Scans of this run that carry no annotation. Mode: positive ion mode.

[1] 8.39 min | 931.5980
565.2792:999 566.2844:570 567.2861:155 607.2545:92 653.2975:512 654.2971:232 844.5965:184 845.5928:83 929.5856:111 931.5964:672

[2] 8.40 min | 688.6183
359.0212:28 360.0204:29 374.2517:28 600.5285:57 601.5285:24 618.5317:34 685.4389:125 686.4438:113 686.5810:35 688.6191:999

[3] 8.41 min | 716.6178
105.0431:13 365.2939:13 374.2572:118 375.2622:35 420.2996:26 649.5132:14 713.6362:18 714.5942:15 714.6477:16 716.6160:999

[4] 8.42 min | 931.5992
565.2784:999 566.2816:618 567.2936:149 593.2780:115 607.2597:114 653.2960:593 654.3042:196 844.5966:151 845.6033:108 931.6024:712

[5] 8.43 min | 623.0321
351.9510:95 393.9648:221 413.9733:149 415.9667:142 455.9817:209 475.9896:176 477.9843:368 540.0037:873 558.0139:354 623.0307:999

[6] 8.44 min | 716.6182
196.9736:9 197.0598:8 308.2451:9 374.2582:106 375.2646:25 392.2661:10 420.3051:18 714.6362:10 714.6959:11 716.6183:999

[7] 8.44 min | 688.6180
169.0455:29 225.1125:27 360.0190:24 600.5301:38 618.5325:41 619.5393:24 685.4381:134 686.4452:97 686.5688:47 688.6190:999

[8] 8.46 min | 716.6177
308.2457:23 374.2595:86 375.2545:18 420.3057:26 421.3018:10 713.5617:10 713.6176:12 714.6267:10 714.7083:15 716.6189:999

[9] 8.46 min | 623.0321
393.9633:154 413.9707:114 415.9658:92 455.9828:178 475.9893:145 477.9867:264 540.0042:836 541.0046:94 558.0150:349 623.0307:999

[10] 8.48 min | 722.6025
104.0335:40 105.0407:74 600.5240:77 601.5345:47 685.4342:196 686.4409:80 689.4823:36 719.6179:109 720.5938:61 722.6012:999

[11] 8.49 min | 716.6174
308.2440:18 374.2581:82 375.2617:15 420.3006:34 421.3127:8 713.6268:8 713.6978:9 714.6033:9 714.6485:8 716.6187:999

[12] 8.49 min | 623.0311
331.9437:118 393.9651:320 413.9722:130 415.9673:109 455.9836:185 475.9896:254 477.9851:356 540.0048:999 558.0153:362 623.0323:985

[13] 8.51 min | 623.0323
331.9440:157 393.9634:203 413.9707:147 415.9666:117 455.9831:226 475.9893:257 477.9873:351 540.0038:926 558.0154:283 623.0331:999

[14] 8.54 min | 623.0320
331.9430:96 393.9629:189 413.9691:124 455.9835:141 475.9898:167 477.9868:289 540.0023:819 541.0071:94 558.0151:269 623.0325:999

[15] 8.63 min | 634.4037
224.1468:79 225.0564:57 239.0733:437 240.0770:55 352.1641:65 366.1796:360 367.1810:93 479.2681:269 480.2749:87 634.4051:999

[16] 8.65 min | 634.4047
224.1478:90 225.0574:87 239.0729:480 246.1339:86 352.1635:73 366.1812:539 367.1835:90 479.2704:298 480.2747:76 634.4042:999

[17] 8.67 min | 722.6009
104.0332:116 105.0415:210 600.5328:48 601.5195:34 602.5195:41 685.4411:157 719.5457:35 719.6769:33 720.5879:37 722.6017:999

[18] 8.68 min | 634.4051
224.1479:219 225.0587:56 239.0741:612 240.0745:61 246.1310:74 366.1808:474 367.1841:145 479.2695:234 480.2736:79 634.4041:999

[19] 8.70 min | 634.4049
156.1183:65 224.1488:115 225.0583:84 239.0729:644 352.1663:92 366.1809:523 367.1855:84 479.2654:203 480.2720:73 634.4038:999

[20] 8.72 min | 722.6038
105.0411:126 253.0908:32 591.5000:38 600.5324:74 651.5348:34 685.4371:134 686.4363:58 719.6031:42 720.5872:101 722.6049:999

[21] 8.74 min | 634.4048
210.1331:45 224.1488:139 225.0570:83 239.0728:439 352.1634:77 366.1803:496 367.1844:47 479.2704:233 480.2739:58 634.4039:999

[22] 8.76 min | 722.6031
104.0315:28 105.0412:110 123.0137:28 335.1524:36 600.5292:106 601.5251:41 602.5377:31 685.4381:114 686.4343:44 722.6008:999

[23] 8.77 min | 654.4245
360.2434:358 566.2858:68 583.4785:57 618.4471:999 619.4510:464 620.4482:412 621.4500:70 651.5524:111 652.5624:57 654.4249:513

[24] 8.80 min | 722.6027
104.0346:49 105.0423:124 259.1021:32 277.1324:29 600.5252:91 601.5350:47 685.4370:158 686.4527:50 720.5781:55 722.6011:999

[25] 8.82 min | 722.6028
105.0400:115 259.0963:28 600.5300:100 601.5258:31 685.4326:101 686.4379:36 719.4946:29 719.6025:33 720.6007:65 722.6021:999

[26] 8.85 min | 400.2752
104.9633:26 105.0424:26 400.2754:999

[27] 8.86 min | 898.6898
248.1127:20 362.1850:15 376.2056:16 489.2913:23 541.2111:17 602.3682:37 603.3757:16 623.2841:24 785.6134:21 898.6913:999

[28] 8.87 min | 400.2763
90.9447:45 398.2620:43 400.2757:999

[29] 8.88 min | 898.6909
248.1093:33 262.1260:17 362.1824:12 376.1956:12 489.2927:54 541.2115:17 602.3766:69 603.3827:25 785.5961:21 898.6894:999

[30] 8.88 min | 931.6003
565.2784:968 566.2869:576 567.2892:246 593.2743:131 607.2536:217 653.2961:840 654.3057:279 844.5879:180 885.5654:202 931.6038:999

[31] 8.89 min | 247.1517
107.0322:89 124.0607:999 125.0635:80 148.0634:254 165.0932:131 189.0963:29

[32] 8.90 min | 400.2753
90.9464:28 132.9621:34 158.9398:25 398.2598:38 400.2767:999

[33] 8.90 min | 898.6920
248.1109:31 262.1335:20 362.1904:19 366.1851:21 479.2701:22 489.2964:21 602.3721:42 603.3894:18 785.6001:22 898.6907:999

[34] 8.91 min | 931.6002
565.2816:867 566.2826:423 593.2750:164 607.2557:211 653.3022:609 654.2981:262 799.5509:114 885.5535:172 886.5556:111 931.6021:999

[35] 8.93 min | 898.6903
248.1110:55 262.1266:33 362.1843:25 479.2688:21 489.2926:41 602.3757:44 603.3802:13 658.5065:9 785.6078:19 898.6904:999

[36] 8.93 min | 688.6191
225.1107:26 406.3209:20 600.5239:42 617.5114:20 618.5348:38 652.4127:42 654.4061:28 685.4369:131 686.4410:76 688.6182:999

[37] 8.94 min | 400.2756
253.1211:23 400.2747:999

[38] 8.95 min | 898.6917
262.1247:28 362.1819:14 366.1798:12 376.2037:15 489.2895:27 602.3757:60 603.3835:15 658.5092:14 785.6041:17 898.6901:999

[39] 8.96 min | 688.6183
406.3174:28 600.5283:40 601.5334:27 618.5434:24 652.4112:65 653.4098:29 654.4119:26 685.4385:122 686.4387:64 688.6188:999

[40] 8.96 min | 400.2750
90.9459:32 362.2466:26 400.2754:999

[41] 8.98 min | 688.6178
169.0444:36 225.1106:32 600.5287:69 618.5424:33 652.4077:38 653.4140:27 654.4078:26 685.4363:99 686.4455:72 688.6182:999

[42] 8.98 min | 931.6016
565.2787:806 566.2855:510 567.2891:169 594.2826:125 607.2503:186 653.2974:719 654.3016:317 885.5619:300 886.5648:142 931.5977:999

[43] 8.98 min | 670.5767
311.2839:24 372.2441:26 374.2588:318 375.2641:75 632.4631:73 633.4626:25 668.4402:37 668.5613:81 668.6630:31 670.5770:999

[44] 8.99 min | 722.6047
105.0419:88 253.0916:25 600.5313:53 602.5177:39 685.4373:162 719.6042:33 720.5840:55 720.6837:42 722.6017:999

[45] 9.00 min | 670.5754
248.1835:13 311.2836:22 374.2588:383 375.2628:98 632.4639:17 633.4641:15 668.4464:13 668.5613:31 668.6280:22 670.5757:999

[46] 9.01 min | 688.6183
155.0290:23 169.0424:20 600.5247:51 602.5284:22 619.5361:20 652.4074:33 654.4107:27 685.4401:110 686.4426:66 688.6177:999

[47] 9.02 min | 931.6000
565.2763:635 566.2849:418 593.2749:273 594.2835:149 607.2567:245 653.2974:879 654.2968:257 885.5582:235 886.5637:143 931.6021:999

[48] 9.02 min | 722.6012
104.0333:53 105.0414:172 158.9425:40 600.5336:59 602.5286:43 685.4370:121 686.4419:58 719.5817:43 720.6031:51 722.6025:999

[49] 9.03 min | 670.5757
167.0479:10 180.0811:9 248.1817:8 374.2593:375 375.2612:97 632.4610:17 633.4708:9 634.4548:10 668.5556:20 670.5750:999

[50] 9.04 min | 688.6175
168.0352:18 330.3062:19 600.5209:28 602.5256:21 618.5397:26 652.4067:41 653.4088:21 685.4373:103 686.4419:58 688.6168:999

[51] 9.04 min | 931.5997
565.2798:569 566.2834:380 567.2844:114 593.2734:280 607.2573:261 653.2949:591 654.2994:357 885.5605:154 886.5660:162 931.5972:999

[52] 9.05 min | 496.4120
230.1017:452 231.1043:51 298.1672:73 300.1840:501 301.1864:119 313.1880:48 318.7827:74 381.7956:52 426.3272:65 496.4102:999

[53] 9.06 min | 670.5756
167.0456:17 248.1818:10 334.2256:9 374.2584:381 375.2623:84 376.2660:9 632.4637:12 668.5599:8 670.5749:999

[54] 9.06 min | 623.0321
393.9624:161 413.9684:102 415.9652:121 455.9856:110 475.9893:187 477.9848:365 540.0048:756 541.0071:100 558.0132:262 623.0300:999

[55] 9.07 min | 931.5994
565.2764:547 566.2837:378 567.2890:150 593.2779:417 607.2559:289 653.2974:999 654.2964:421 885.5484:271 886.5547:217 931.5969:975

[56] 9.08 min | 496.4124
164.0401:50 230.1025:371 237.0933:52 298.1691:205 300.1838:468 301.1873:142 313.1931:75 336.7955:77 493.2241:83 496.4106:999

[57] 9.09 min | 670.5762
167.0461:21 248.1849:12 374.2591:383 375.2620:85 376.2672:12 670.5751:999

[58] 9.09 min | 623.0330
331.9433:121 393.9616:183 413.9689:154 415.9688:93 455.9825:158 475.9887:187 477.9833:271 540.0044:809 558.0143:254 623.0320:999

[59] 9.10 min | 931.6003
565.2785:352 566.2761:283 593.2759:215 594.2801:129 607.2489:219 653.2982:651 654.3002:262 885.5599:232 886.5620:164 931.5988:999

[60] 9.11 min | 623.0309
331.9434:114 393.9638:183 413.9692:131 415.9664:139 455.9817:184 475.9902:212 477.9827:423 540.0043:996 558.0161:276 623.0317:999

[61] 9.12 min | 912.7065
262.1284:61 376.1995:45 479.2734:15 503.3092:42 616.3915:65 617.4042:16 618.3975:11 672.5248:11 799.6233:26 912.7070:999

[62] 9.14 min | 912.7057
262.1283:62 376.2014:36 479.2632:17 503.3076:40 616.3934:75 617.3939:23 672.5192:23 673.5277:18 799.6050:21 912.7061:999

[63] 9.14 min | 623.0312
393.9633:179 413.9693:129 415.9668:120 455.9810:178 475.9893:187 477.9867:307 540.0026:915 541.0068:110 558.0159:327 623.0319:999

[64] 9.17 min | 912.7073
262.1267:65 366.1803:15 376.2027:34 503.3075:27 616.3902:52 617.3931:26 672.5124:26 673.5177:14 799.6206:19 912.7068:999

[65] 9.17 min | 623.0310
331.9434:88 393.9639:192 413.9705:157 415.9655:132 455.9837:174 475.9887:191 477.9874:363 540.0044:815 558.0159:369 623.0326:999

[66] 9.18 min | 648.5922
142.0983:60 156.1157:105 170.1319:119 195.1555:114 226.2005:999 227.2021:192 268.2500:300 269.2557:63 504.5123:248 505.5168:99

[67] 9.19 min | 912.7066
224.1499:15 262.1279:82 263.1305:14 376.1999:35 503.3028:39 616.3941:57 617.3979:19 672.5240:31 799.6204:25 912.7072:999

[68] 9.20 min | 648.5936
142.1001:55 156.1160:105 170.1324:51 177.1419:58 195.1549:74 226.2010:999 227.2039:214 268.2509:185 504.5117:114 546.5595:48

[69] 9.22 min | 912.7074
262.1275:76 366.1785:16 376.2026:49 479.2695:14 503.3068:45 616.3953:57 617.3970:17 672.5205:28 799.6195:19 912.7067:999

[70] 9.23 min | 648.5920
142.0982:109 170.1310:60 177.1418:79 195.1537:86 226.1997:999 227.2030:206 268.2495:253 504.5068:285 505.5170:93 546.5549:60

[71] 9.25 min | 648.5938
156.1168:87 170.1335:75 177.1445:76 195.1546:73 226.1997:999 227.2060:127 268.2487:241 269.2528:61 504.5103:192 505.5141:69

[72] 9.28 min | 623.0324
331.9451:120 393.9643:204 413.9705:125 415.9665:121 455.9825:163 475.9886:190 477.9860:336 540.0038:850 558.0144:317 623.0320:999

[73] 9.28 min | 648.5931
142.0997:82 156.1159:98 170.1323:95 195.1554:70 226.2000:999 227.2018:149 268.2489:261 269.2523:59 504.5103:215 505.5117:68

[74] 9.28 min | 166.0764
80.0167:51 83.0273:140 107.0311:136 123.0698:84 124.0608:999 125.0431:67

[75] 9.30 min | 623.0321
393.9641:248 413.9710:131 415.9669:135 455.9824:165 475.9892:227 477.9857:392 540.0038:913 541.0064:113 558.0155:293 623.0315:999

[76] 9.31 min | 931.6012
565.2776:401 566.2851:372 593.2739:306 607.2546:188 653.2969:777 654.2994:304 799.5519:110 885.5596:201 886.5604:149 931.6005:999

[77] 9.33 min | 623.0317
393.9635:179 413.9702:128 415.9669:112 455.9825:192 475.9893:171 477.9844:309 540.0042:856 541.0083:101 558.0157:285 623.0316:999

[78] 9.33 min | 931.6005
565.2781:530 566.2842:375 593.2761:341 594.2775:201 607.2544:236 653.2974:727 654.3018:349 885.5535:289 886.5605:182 931.6009:999

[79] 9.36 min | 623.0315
331.9442:124 393.9639:224 413.9709:142 415.9669:147 455.9822:198 475.9890:250 477.9854:405 540.0037:966 558.0153:322 623.0316:999

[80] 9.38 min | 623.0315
331.9442:125 393.9634:198 413.9694:153 415.9671:125 455.9832:183 475.9893:176 477.9857:348 540.0037:856 558.0148:295 623.0320:999

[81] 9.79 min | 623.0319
331.9437:107 393.9636:226 413.9713:135 415.9663:125 455.9830:173 475.9895:218 477.9860:360 540.0041:904 558.0160:296 623.0312:999

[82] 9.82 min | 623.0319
331.9442:112 393.9632:204 413.9706:139 415.9663:137 455.9823:186 475.9901:202 477.9854:347 540.0040:862 558.0154:290 623.0316:999

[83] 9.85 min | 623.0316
331.9439:121 393.9638:218 413.9699:139 415.9670:125 455.9832:193 475.9900:218 477.9861:376 540.0041:916 558.0151:313 623.0318:999

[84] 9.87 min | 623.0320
331.9435:118 393.9630:194 413.9709:145 415.9663:117 455.9828:181 475.9897:202 477.9858:348 540.0046:931 558.0154:319 623.0321:999

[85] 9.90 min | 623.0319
331.9437:127 393.9637:204 413.9700:131 415.9660:135 455.9828:195 475.9888:210 477.9856:384 540.0043:894 558.0149:302 623.0316:999

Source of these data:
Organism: Moorena bouillonii
Mass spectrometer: impact HD
Study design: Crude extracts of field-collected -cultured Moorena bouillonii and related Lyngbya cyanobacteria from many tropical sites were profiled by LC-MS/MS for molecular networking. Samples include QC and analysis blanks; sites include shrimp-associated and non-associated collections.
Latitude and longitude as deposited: 10.57 N, 72.63 E
Setting: Lakshadweep Islands
Shrimp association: shrimp
Material: cyanobacterial biomass
Extract: dichloromethane-methanol (2:1)
Study: Moorena bouillonii extracts
Tags: Cyanobacterium, Moorena bouillonii
MassIVE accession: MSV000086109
